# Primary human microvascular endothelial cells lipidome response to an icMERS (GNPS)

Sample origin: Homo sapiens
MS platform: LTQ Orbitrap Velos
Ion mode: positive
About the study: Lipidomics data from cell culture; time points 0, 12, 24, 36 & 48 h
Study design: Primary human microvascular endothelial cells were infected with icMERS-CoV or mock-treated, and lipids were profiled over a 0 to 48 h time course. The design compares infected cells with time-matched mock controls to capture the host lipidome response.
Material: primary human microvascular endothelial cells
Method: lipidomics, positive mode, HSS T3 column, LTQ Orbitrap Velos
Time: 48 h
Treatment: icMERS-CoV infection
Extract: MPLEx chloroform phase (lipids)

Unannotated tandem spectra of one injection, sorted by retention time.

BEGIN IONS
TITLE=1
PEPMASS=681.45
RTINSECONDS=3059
663.4436 852
625.3627 31
609.3980 37
607.3804 999
606.3778 203
605.3770 31
553.3343 70
552.3276 30
551.3177 401
550.3152 168
549.3109 32
497.2706 34
496.2681 32
495.2557 42
281.2466 30
END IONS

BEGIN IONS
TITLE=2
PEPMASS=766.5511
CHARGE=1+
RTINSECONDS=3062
749.5857 186
748.5928 211
708.6249 124
707.6599 377
707.0197 30
679.5189 999
625.5732 450
583.5285 67
581.6859 117
580.7645 32
579.5784 38
377.3462 56
283.3362 31
184.0492 183
END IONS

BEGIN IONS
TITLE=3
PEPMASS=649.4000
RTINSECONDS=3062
593.3355 999
592.3624 223
551.3262 45
537.2738 896
536.3010 74
495.2642 59
481.2120 86
443.2334 76
419.2336 84
387.1709 365
363.1711 134
309.2776 32
256.2346 58
255.2315 86
228.2037 51
227.2001 93
END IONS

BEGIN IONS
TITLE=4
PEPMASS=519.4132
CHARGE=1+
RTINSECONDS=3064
502.5501 109
501.4962 999
483.4874 64
473.5071 60
463.3391 140
461.5049 68
459.4790 46
419.3968 30
393.3847 36
379.3615 30
151.1510 49
123.1341 40
END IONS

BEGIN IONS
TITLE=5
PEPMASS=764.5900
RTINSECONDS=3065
746.5552 36
706.6367 440
623.5637 324
579.6224 999
578.6466 69
577.6354 62
184.1271 194
END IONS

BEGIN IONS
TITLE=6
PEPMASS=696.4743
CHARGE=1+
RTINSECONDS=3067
679.5049 696
678.5460 488
662.7092 43
661.8121 109
660.7220 51
651.6266 68
648.5782 191
641.3897 60
640.4337 999
639.5157 109
638.7678 63
633.7399 37
622.5083 35
612.3488 43
606.7042 39
594.4513 37
584.4406 112
583.6302 46
476.4408 160
475.3106 89
420.2798 46
419.3111 36
389.2657 173
364.1826 35
361.3495 89
336.2433 219
309.3186 31
308.2691 172
END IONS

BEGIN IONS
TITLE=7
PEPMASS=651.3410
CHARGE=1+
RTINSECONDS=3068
634.3692 999
633.6902 344
632.4504 44
595.3950 462
594.4344 121
321.9914 436
295.2798 836
277.2738 135
END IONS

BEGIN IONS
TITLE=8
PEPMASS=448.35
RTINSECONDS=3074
440.8969 47
432.0826 75
362.3948 39
362.0246 337
361.0250 137
360.0289 92
344.0151 446
343.0148 191
342.0155 103
341.0046 60
313.7554 39
180.9334 46
150.0264 368
149.0458 84
149.0229 999
145.9039 37
136.1119 41
126.8831 53
123.9012 38
END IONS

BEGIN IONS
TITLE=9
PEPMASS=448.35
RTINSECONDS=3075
432.1318 999
431.2565 67
308.1943 150
307.2172 86
290.1847 429
289.1670 326
149.1867 47
142.1332 217
141.1449 409
99.1268 101
86.0929 43
85.0829 143
END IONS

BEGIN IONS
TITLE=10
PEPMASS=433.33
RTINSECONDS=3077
416.2197 66
415.4363 686
414.5090 49
397.4291 51
377.3354 157
375.3692 122
363.0499 205
362.0840 60
361.0981 56
346.0849 75
345.0443 999
344.0380 276
343.0470 455
335.3982 48
307.1701 320
293.1202 350
289.2777 784
275.0998 867
219.2031 47
205.2454 62
195.2308 48
148.9861 263
141.0832 714
127.1066 599
123.0992 81
109.1385 68
99.1081 201
85.1179 425
END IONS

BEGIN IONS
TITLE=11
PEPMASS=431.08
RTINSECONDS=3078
431.0861 57
361.0253 816
360.0283 248
359.0277 168
343.0149 999
342.0174 309
341.0168 225
326.9836 122
325.9863 32
227.0391 33
225.0428 53
202.1304 124
201.1270 146
167.0549 55
151.0412 134
150.0434 68
149.0446 426
147.0654 110
END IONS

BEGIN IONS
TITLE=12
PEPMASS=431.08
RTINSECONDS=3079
361.0303 138
360.0996 45
359.0103 32
343.0350 999
342.0867 314
341.1046 220
END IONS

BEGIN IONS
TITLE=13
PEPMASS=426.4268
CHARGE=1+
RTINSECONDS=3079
426.4281 433
408.4191 999
396.4188 285
384.4173 80
378.4085 41
356.3806 37
272.2946 47
116.0702 62
END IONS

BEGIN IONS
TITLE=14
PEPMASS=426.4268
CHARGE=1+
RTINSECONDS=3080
409.4052 468
408.4383 999
396.4486 105
380.3686 92
370.3660 32
END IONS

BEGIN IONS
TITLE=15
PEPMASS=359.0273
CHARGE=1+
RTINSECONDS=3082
338.3276 794
282.0626 999
180.8981 840
132.8855 782
132.8341 773
128.8609 661
94.0996 708
END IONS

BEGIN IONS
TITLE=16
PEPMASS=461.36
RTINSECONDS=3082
445.1385 999
443.7798 34
321.2751 82
307.2977 87
303.2051 218
289.1512 293
195.1739 84
149.0539 37
99.1032 103
85.1114 106
END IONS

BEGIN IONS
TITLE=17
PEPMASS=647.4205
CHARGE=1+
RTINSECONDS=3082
647.4210 754
591.3588 999
535.2961 655
479.2337 97
END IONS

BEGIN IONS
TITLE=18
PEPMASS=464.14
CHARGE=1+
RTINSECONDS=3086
431.0873 287
419.0247 53
405.8845 51
361.0248 533
360.0271 72
359.0253 120
354.7874 57
352.2087 333
351.2050 999
350.1977 662
343.0151 701
342.0121 100
341.0209 101
279.0136 57
251.0807 280
239.0792 118
200.8719 57
185.2247 53
151.0412 100
150.1106 56
149.0444 134
112.0086 48
END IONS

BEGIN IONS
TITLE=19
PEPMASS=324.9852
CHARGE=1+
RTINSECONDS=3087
308.2368 125
307.3469 999
296.1858 45
290.0354 44
289.2759 344
280.2731 343
279.2306 171
269.1976 115
265.2302 70
242.0973 34
237.1116 91
226.1601 40
219.1930 54
211.2032 79
209.1403 72
181.0951 93
173.1583 33
139.1042 38
123.1619 121
97.1113 49
END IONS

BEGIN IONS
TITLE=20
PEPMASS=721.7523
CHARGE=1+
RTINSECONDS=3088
665.4293 69
623.4938 102
471.2673 32
386.2768 55
385.2732 31
368.3874 173
354.3747 44
340.3206 86
340.0050 40
245.1535 57
219.1743 88
198.0886 75
186.0765 55
185.0762 102
184.0730 999
END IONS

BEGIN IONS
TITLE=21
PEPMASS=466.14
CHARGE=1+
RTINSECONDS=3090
448.9464 999
447.5045 228
434.4415 32
420.4736 43
410.4645 45
409.3917 51
366.3194 57
326.2762 41
123.1528 39
END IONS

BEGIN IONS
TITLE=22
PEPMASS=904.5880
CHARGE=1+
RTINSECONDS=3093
887.7104 897
886.6544 625
869.5935 365
856.7233 216
854.6335 168
848.1389 174
845.7239 203
818.6171 212
815.4081 144
798.6414 149
730.7037 154
710.7058 151
689.5457 159
649.6270 160
628.5560 196
627.6802 999
625.5219 173
605.7372 371
586.7224 144
571.5706 179
537.6109 162
501.2595 193
475.4210 216
415.1173 140
299.1177 148
293.0440 140
278.0047 148
221.2288 162
END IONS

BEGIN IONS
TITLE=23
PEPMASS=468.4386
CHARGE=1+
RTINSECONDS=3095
450.4745 31
412.3521 72
368.3850 999
328.3574 187
311.3324 137
END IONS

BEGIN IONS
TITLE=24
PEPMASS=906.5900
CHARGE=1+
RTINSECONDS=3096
889.7808 325
888.8059 999
887.5375 143
876.8525 95
871.8362 378
848.5814 747
830.6241 243
785.6631 134
759.5927 126
746.8671 142
690.8893 173
682.7640 277
653.5872 166
627.6539 94
577.5342 154
568.9143 97
553.5425 112
460.5581 93
447.4055 92
429.1771 226
369.8301 105
343.3797 118
310.3585 222
309.2874 493
282.2613 94
265.2391 110
255.2833 159
227.1709 131
END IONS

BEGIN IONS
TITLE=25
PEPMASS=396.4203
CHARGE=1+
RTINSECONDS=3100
379.4049 84
378.4185 999
354.4100 397
352.4200 46
336.3903 186
284.3041 259
144.1036 185
143.0796 302
126.1684 84
125.0681 196
97.1038 114
END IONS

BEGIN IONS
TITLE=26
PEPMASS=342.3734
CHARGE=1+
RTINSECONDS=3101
342.3721 999
326.9836 8
325.3651 161
324.3619 147
249.0300 10
END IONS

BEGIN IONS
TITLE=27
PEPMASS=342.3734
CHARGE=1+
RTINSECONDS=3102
328.0456 151
327.0959 314
326.2809 999
315.2507 274
309.2536 177
299.2780 234
297.3200 748
287.2632 883
286.3591 167
273.3261 299
268.2706 125
255.0124 299
249.0982 137
243.1534 438
225.2375 190
223.2087 71
221.0911 365
219.2113 98
217.2401 229
215.1648 157
213.1823 286
211.1923 298
205.1416 248
187.1523 243
173.1695 82
155.1391 125
97.0873 59
95.0715 70
END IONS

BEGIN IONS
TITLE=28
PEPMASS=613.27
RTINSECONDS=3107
596.3586 999
595.5853 955
594.6299 398
593.9714 39
578.5613 53
577.5595 62
571.4734 35
567.6463 50
566.6564 60
557.4002 498
556.6003 78
555.6557 44
553.5474 33
501.3953 57
483.3822 55
482.5116 46
475.2676 35
471.4283 50
466.5391 36
356.1403 36
339.9672 221
284.3036 129
283.2645 640
257.1890 41
256.3110 190
255.1981 531
239.2172 360
151.1085 36
END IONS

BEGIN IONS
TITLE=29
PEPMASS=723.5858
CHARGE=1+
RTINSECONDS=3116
706.5565 49
705.5460 53
662.6085 51
624.5683 37
623.5402 475
583.5372 74
540.4709 169
467.3766 231
422.4481 59
366.3832 65
341.2867 38
340.3495 999
302.1910 224
283.2813 95
184.1741 105
END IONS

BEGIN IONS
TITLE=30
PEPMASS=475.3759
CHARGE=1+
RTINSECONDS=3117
457.4391 508
456.4723 53
429.4258 44
419.1913 999
417.4181 123
415.4402 40
405.4107 45
391.3549 57
363.2252 156
349.3233 64
348.3186 79
335.2554 169
321.1799 163
317.1850 278
307.1527 237
303.0998 275
289.0870 446
265.2339 43
237.1983 47
236.2264 52
169.1077 226
155.1232 202
148.9751 102
141.1032 310
123.1643 45
113.1042 128
99.0764 237
85.0689 155
END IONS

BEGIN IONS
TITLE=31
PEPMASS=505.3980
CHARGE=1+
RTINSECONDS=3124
488.4543 121
487.5003 999
486.5776 69
477.4415 62
449.4278 173
448.7770 49
445.4856 34
432.4785 30
417.4317 34
393.3204 62
389.4574 31
379.3326 41
221.1507 40
207.2229 41
137.0516 42
END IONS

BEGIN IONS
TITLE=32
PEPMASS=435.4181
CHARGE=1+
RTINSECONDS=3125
435.4133 740
417.4082 494
379.1082 177
263.2363 141
249.2209 198
221.1895 187
207.1739 252
197.1533 160
183.1376 724
179.1790 292
179.1426 241
165.1634 391
165.1271 287
163.1476 185
155.1064 206
151.1477 521
141.0908 287
137.1322 999
137.0959 227
135.1165 142
125.1321 201
123.1165 979
123.0802 178
113.0593 304
111.1165 472
109.1008 919
97.1007 464
95.0850 606
END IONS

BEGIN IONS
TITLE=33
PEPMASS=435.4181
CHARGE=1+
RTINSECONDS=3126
417.4180 999
399.4142 117
389.3693 65
379.2708 93
365.3599 110
351.3497 177
337.3124 128
333.3235 58
323.2984 116
309.2601 143
305.2976 45
295.2864 124
291.2802 75
281.2836 107
277.2827 48
267.2296 94
263.3317 46
253.2879 82
249.2711 45
239.2018 75
225.2540 60
207.1580 63
193.1764 46
179.1589 45
165.1769 66
151.1956 52
137.1173 55
123.1238 55
END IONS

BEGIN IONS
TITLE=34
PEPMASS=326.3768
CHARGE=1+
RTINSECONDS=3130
326.3768 999
251.0455 7
233.0359 39
229.1000 6
215.0265 6
153.0693 9
END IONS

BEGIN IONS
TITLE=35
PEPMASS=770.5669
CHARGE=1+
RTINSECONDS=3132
752.6553 39
711.4604 335
658.5220 151
629.5497 48
283.2378 110
184.0504 999
END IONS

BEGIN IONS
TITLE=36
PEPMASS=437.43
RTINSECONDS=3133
420.4763 42
419.4162 999
401.4173 377
381.1919 76
233.1889 67
205.1742 38
193.1975 35
191.1623 178
177.1554 56
167.1378 59
165.1765 45
153.1792 44
151.1076 76
149.1423 113
139.0758 42
137.0839 41
135.1792 34
125.0995 74
111.0754 50
109.0588 77
95.0627 45
END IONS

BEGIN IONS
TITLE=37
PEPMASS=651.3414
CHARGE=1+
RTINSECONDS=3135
634.2269 999
632.6054 46
595.4758 97
591.5980 39
321.9802 317
295.2591 689
277.3081 75
END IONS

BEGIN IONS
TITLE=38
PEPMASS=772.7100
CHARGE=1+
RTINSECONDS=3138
326.3771 159
186.0773 70
185.0764 196
184.0729 999
124.9994 31
END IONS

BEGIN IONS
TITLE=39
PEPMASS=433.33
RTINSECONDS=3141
416.3062 43
415.4171 852
414.4680 64
391.2987 43
377.2155 200
375.3448 127
363.3364 63
349.3690 48
335.3725 45
307.1764 318
293.1315 391
289.1767 918
288.3508 78
275.1218 999
205.2178 80
193.2427 50
191.2419 68
165.1242 50
163.1423 78
153.1609 48
151.1662 68
149.0362 275
141.1420 741
137.1213 57
127.1140 653
123.1507 85
109.1444 75
85.1053 477
END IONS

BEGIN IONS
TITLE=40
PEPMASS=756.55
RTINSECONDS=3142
738.6816 43
697.4763 669
696.5015 661
695.5082 66
573.5403 86
572.4800 91
184.0477 999
END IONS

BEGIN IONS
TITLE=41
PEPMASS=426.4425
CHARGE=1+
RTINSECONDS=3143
408.4188 999
396.4186 111
370.4039 224
300.3250 53
END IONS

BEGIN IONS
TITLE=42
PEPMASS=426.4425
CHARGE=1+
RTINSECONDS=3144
409.4379 105
408.4936 999
391.4218 30
370.4508 216
END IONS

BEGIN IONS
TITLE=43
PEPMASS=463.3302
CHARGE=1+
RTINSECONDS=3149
446.2549 57
445.4514 208
363.3115 33
352.3506 93
351.2649 999
350.2138 468
END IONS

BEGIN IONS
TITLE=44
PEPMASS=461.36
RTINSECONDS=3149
444.2873 30
443.4303 305
442.4148 33
415.3842 44
405.4183 42
403.4516 41
363.1956 46
321.2599 288
307.1577 447
303.0899 831
289.0851 999
191.0988 35
166.9986 52
155.1244 615
149.0477 185
141.1249 800
99.1020 440
97.1333 31
END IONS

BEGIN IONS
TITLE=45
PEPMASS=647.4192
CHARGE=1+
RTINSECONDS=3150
647.4207 859
591.3585 999
535.2958 557
479.2335 66
END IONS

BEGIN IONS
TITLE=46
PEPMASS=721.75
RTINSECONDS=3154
704.5983 50
703.4970 89
665.4516 165
661.4574 241
647.4880 33
597.5111 98
368.3654 999
354.3758 40
185.0243 68
184.0375 373
END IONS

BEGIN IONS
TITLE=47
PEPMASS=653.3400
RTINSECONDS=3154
636.1417 999
634.9264 146
608.4656 39
597.4415 136
569.4572 53
341.3466 40
324.0580 125
323.1012 59
322.0092 74
297.3030 138
296.3607 136
295.2214 325
279.3307 68
277.2869 36
END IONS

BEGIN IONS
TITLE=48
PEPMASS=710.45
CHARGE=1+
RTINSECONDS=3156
693.5247 847
692.5772 999
691.5918 325
675.6241 317
674.7341 126
664.6343 260
654.5101 633
653.4518 95
652.6771 188
650.7233 430
649.7733 228
647.4713 823
636.5559 143
616.3999 103
615.1387 623
608.8029 108
604.7205 92
575.5520 359
561.6179 117
389.3829 148
369.4391 175
368.3757 471
357.3495 389
356.3893 876
354.3795 366
342.6844 100
322.2558 202
184.1045 134
END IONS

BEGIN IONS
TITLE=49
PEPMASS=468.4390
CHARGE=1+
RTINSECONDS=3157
468.4399 999
412.3771 30
368.3513 635
328.3203 149
311.2935 115
END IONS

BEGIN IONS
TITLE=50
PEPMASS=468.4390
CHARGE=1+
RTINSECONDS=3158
412.3792 68
369.3595 67
368.3925 999
328.3443 201
311.3272 125
END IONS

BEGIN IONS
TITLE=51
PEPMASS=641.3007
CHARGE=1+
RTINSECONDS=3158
624.1156 999
622.6869 46
585.3997 53
339.9671 211
267.2618 498
249.2499 39
END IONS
